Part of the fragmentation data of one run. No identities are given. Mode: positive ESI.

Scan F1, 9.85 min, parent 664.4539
523.474 100
524.477 29
268.269 10
299.263 7
525.479 6
225.227 4
269.270 2
95.096 2
207.218 2
300.265 2
109.112 2
123.125 2
137.141 2
526.477 1
521.456 1
151.156 1

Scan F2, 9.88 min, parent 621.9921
540.011 100
477.989 41
558.020 41
393.972 33
476.001 24
331.959 19
413.984 18
289.949 17
541.010 13
455.991 13
415.986 13
351.970 11
291.940 11
267.946 10
269.941 10
290.935 10
353.959 9

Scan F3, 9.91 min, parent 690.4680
549.487 100
550.492 40
551.501 7
547.475 6
251.243 6
237.229 6
548.473 5
294.288 5
279.129 4
325.274 4
311.262 4
280.131 4
280.268 4
299.262 4
109.112 3
239.244 3
111.126 3
268.270 3
446.191 3
313.276 3
95.096 2
282.284 2

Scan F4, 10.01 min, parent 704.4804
563.503 100
561.488 58
535.472 50
564.507 43
562.490 21
244.158 15
536.470 14
237.228 13
299.262 10
135.124 9
184.080 8
265.258 8
565.515 8
95.093 8
523.465 7
121.112 6
268.272 6
294.282 6
123.126 6
251.244 5
325.276 5

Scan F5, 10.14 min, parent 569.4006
363.269 100
307.210 28
219.179 28
251.147 25
364.273 23
157.108 22
513.372 9
514.374 6
308.214 5
236.125 5
567.365 5
203.147 4
220.183 4
365.273 4
158.114 3
252.153 3
163.117 3
142.084 3
306.198 3
237.132 3
543.273 3
250.138 2

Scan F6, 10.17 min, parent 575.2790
445.196 100
403.208 92
543.268 68
347.168 52
116.026 52
459.265 39
537.310 38
487.206 32
361.139 31
299.055 31
259.173 30
404.211 29
242.993 27
544.271 25
446.199 23
417.201 22
368.150 21
389.135 20
431.144 19
203.113 17
291.103 14
147.124 14

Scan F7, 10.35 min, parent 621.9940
540.007 100
477.989 53
558.019 33
393.974 32
413.981 26
331.956 24
476.000 21
455.985 20
415.976 19
289.951 17
269.943 14
311.954 13
351.966 12
287.952 12
541.009 11
245.945 9
265.946 8
329.969 8
290.931 8
457.988 8
353.964 8
291.940 8

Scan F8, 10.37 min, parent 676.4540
535.477 100
537.488 66
536.479 33
538.494 18
268.268 10
237.229 8
299.263 6
239.245 6
311.262 6
280.269 6
95.097 5
219.219 5
313.283 4
109.111 3
123.128 3
111.125 2
207.216 2
137.140 2
282.282 2
225.231 2
269.270 2

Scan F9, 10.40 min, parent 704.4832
563.504 100
561.488 37
564.508 34
535.476 19
562.487 13
237.230 10
184.077 9
265.256 9
565.507 9
521.452 8
280.267 6
219.215 5
311.264 5
294.283 5
308.301 5

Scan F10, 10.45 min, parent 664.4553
523.472 100
524.476 31
299.263 13
268.266 11
525.479 7
225.228 4
207.216 3
123.125 3
109.111 2
269.271 2
95.096 2
137.140 2
151.157 2
300.264 1
111.126 1

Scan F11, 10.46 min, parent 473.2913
361.194 100
305.133 42
249.071 23
362.197 22
306.137 12
417.254 9
418.262 5
250.077 3
363.195 3
173.045 2

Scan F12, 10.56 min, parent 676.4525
338.344 100
535.473 61
537.489 44
321.319 35
536.475 24
303.309 22
339.348 19
538.491 14
268.269 12
109.111 9
237.226 8
135.125 8
322.321 7
121.112 7
114.101 6
123.126 6
212.206 6
95.095 6
304.314 6
149.142 6
299.263 5
226.221 5

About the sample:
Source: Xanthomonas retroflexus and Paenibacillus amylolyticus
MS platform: microTOF LC
Sample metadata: time: 24 h; medium: 50% tryptic soy agar; treatment: co-culture interaction zone; extract: pooled methanol, butanol and ethyl acetate
Title: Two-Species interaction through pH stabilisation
